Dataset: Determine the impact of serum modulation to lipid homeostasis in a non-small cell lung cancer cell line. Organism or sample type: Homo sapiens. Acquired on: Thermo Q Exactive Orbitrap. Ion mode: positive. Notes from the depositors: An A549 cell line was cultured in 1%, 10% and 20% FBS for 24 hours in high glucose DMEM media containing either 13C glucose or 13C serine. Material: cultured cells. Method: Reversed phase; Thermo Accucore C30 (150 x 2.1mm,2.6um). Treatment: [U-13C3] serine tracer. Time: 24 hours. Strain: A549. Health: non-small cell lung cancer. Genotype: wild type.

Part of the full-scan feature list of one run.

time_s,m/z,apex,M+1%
1404,910.785,2.7e5,-
1404,1001.835,2.1e5,-
1404,884.770,1.1e5,-
1405,976.831,4.3e5,81
1405,969.730,3.9e5,71
1405,865.724,1.2e5,-
1406,929.777,1.8e5,44
1407,839.708,2.2e5,60
1407,705.581,1.5e5,48
1407,577.517,1.5e5,-
1407,578.522,1.1e5,-
1407,596.379,7.9e4,-
1407,617.634,7.9e4,-
1407,683.599,1.9e5,36
1407,1314.313,1.1e5,-
1407,652.186,8.7e4,-
1407,838.784,7.9e4,-
1408,884.746,9.3e4,-
1408,682.486,8.1e4,-
1408,877.725,1.9e5,62
1408,947.862,1.4e5,-
1408,959.744,1.1e5,65
1408,510.479,8.9e4,-
1409,998.286,8.4e4,-
1409,834.699,5.9e5,56
1409,917.699,3.2e5,78
1409,551.503,1.1e5,-
1410,556.534,2.6e5,45
1410,787.678,1.3e5,-
1410,499.366,9.1e4,-
1410,623.503,8.9e4,-
1410,854.795,8.7e4,-
1410,906.672,8.1e4,-
1411,974.816,6.4e5,68
1411,588.353,1.1e5,-
1411,938.806,1.0e5,-
1411,817.720,8.5e4,-
1412,1026.847,1.7e5,83
1412,424.363,1.1e5,-
1412,615.449,1.0e5,-
1412,1129.314,4.6e5,105
1412,886.785,2.6e5,61
1412,1129.815,2.5e5,193
1412,1128.815,1.6e5,-
1412,403.232,8.6e4,-
1413,878.758,7.7e4,-
1414,839.786,1.1e5,-
1414,682.486,7.7e4,-
1415,283.169,8.9e4,-
1415,453.238,7.7e4,-
1415,1000.831,2.8e5,-
1415,393.297,9.9e4,-
1416,398.150,9.7e4,-
1417,337.075,9.1e4,-
1419,953.824,1.6e5,-
1419,411.093,1.0e5,-
1420,329.157,8.8e4,-
1421,798.755,1.7e5,47
1422,929.754,5.8e5,69
1422,1165.823,2.2e5,153
1423,945.729,1.7e5,64
1423,953.834,1.6e5,38
1423,957.778,1.0e5,-
1423,930.789,1.0e5,73
1424,903.739,3.9e5,58
1424,903.818,3.4e5,-
1424,1165.325,8.9e4,-
1425,956.805,3.8e5,65
1425,962.814,2.9e5,79
1425,603.534,2.2e5,53
1425,919.713,1.1e5,58
1425,631.192,8.5e4,-
1425,895.714,3.8e5,60
1425,1013.834,9.0e4,-
1425,878.728,9.0e4,-
1426,904.824,1.3e5,-
1426,1078.877,8.8e4,-
1427,575.501,5.1e5,41
1427,987.818,2.4e5,70
1427,908.235,9.5e4,-
1427,1314.314,8.0e4,-
1427,1378.324,7.9e4,-
1427,438.306,8.9e4,-
1427,889.795,8.5e4,-
1427,911.683,8.1e4,-
1427,718.385,7.9e4,-
1428,628.194,5.4e5,-
1429,981.786,2.7e5,70
1429,630.191,1.9e5,-
1429,956.846,1.6e5,71
1429,929.778,1.2e5,-
1429,901.745,1.0e5,-
1429,997.759,8.1e4,-
1429,705.211,7.8e4,-
1429,1058.294,7.7e4,-
1429,577.518,5.9e5,41
1429,912.800,2.4e5,-
1429,852.789,2.1e5,-
1429,1052.862,1.8e5,83
1429,830.719,1.6e5,-
1429,906.790,1.3e5,63
1429,600.467,1.2e5,-
1429,694.327,1.0e5,-
1429,510.478,9.3e4,-
1429,322.176,8.8e4,-
1429,849.635,8.2e4,-
1429,998.287,8.2e4,-
1429,1005.867,8.0e4,-
1430,961.802,2.2e5,-
1430,984.274,1.0e5,-
1430,892.541,9.4e4,-
1430,928.772,2.9e5,-
1430,885.729,1.0e5,72
1430,848.515,9.5e4,-
1430,324.238,9.3e4,-
1430,1292.308,9.2e4,-
1431,902.757,3.6e5,-
1431,790.588,2.6e5,50
1431,931.835,8.1e4,-
1432,880.774,4.6e5,66
1432,854.758,3.5e5,74
1432,971.744,1.8e5,66
1432,845.689,1.2e5,-
1432,597.222,8.2e4,-
1432,955.770,6.0e5,69
1432,523.471,5.5e5,37
1432,905.756,3.5e5,-
1432,927.806,3.1e5,-
1432,910.783,2.6e5,68
1432,913.803,1.6e5,-
1432,289.058,8.3e4,-
1432,896.296,8.2e4,-
1432,906.671,8.1e4,-
1432,716.436,7.8e4,-
1433,551.503,4.8e5,40
1433,1203.832,4.6e5,138
1433,817.667,3.2e5,47
1433,1202.332,2.4e5,101
1433,930.831,1.8e5,-
1433,903.762,1.6e5,-
1433,935.787,1.2e5,-
1433,954.829,1.1e5,-
1433,983.825,9.9e4,-
1433,1207.330,9.7e4,-
1433,519.138,8.6e4,-
1434,907.762,1.0e5,-
1434,946.732,9.2e4,-
1435,982.821,1.5e5,-
1435,290.159,9.4e4,-
1435,1314.312,8.6e4,-
1435,1228.298,7.8e4,-
1436,929.755,4.5e5,65
1436,1002.847,3.4e5,57
1436,572.307,1.0e5,-
1436,746.520,9.2e4,-
1436,925.268,8.6e4,-
1436,732.598,7.8e4,-
1436,453.238,7.7e4,-
1437,496.348,8.8e4,-
1437,380.264,7.8e4,-
1437,956.806,1.1e5,76
1437,518.496,8.4e4,-
1439,549.416,8.0e4,-
1439,329.156,7.8e4,-
1441,906.760,2.2e5,-
1442,1239.343,1.4e5,173
1442,815.710,1.1e5,-
1444,914.761,3.4e5,61
1444,982.790,1.2e5,-
1444,892.826,3.5e5,-
1444,594.550,2.0e5,36
1445,923.871,9.5e4,-
1445,608.565,8.0e4,-
1445,938.815,2.5e5,68
1445,313.179,8.6e4,-
1446,754.727,1.3e5,64
1446,1054.878,9.4e4,78
1447,883.794,1.1e5,-
1447,877.800,8.5e4,-
1447,929.777,8.9e4,-
1448,1028.863,1.6e5,63
1448,867.740,5.1e5,53
1448,882.790,2.2e5,-
1448,990.846,8.9e4,-
1449,568.533,6.0e5,42
1449,856.773,1.5e5,76
1449,219.195,1.4e5,-
1449,857.699,8.7e4,-
1449,563.503,8.5e4,-
1449,870.831,5.9e5,30
1449,971.745,2.7e5,59
1449,947.878,2.4e5,58
1449,556.534,2.4e5,38
1449,929.829,1.4e5,-
1449,620.564,1.2e5,-
1449,845.750,1.1e5,-
1449,975.893,1.1e5,58
1449,300.061,1.1e5,-
1449,883.715,1.1e5,81
1449,925.270,7.7e4,-
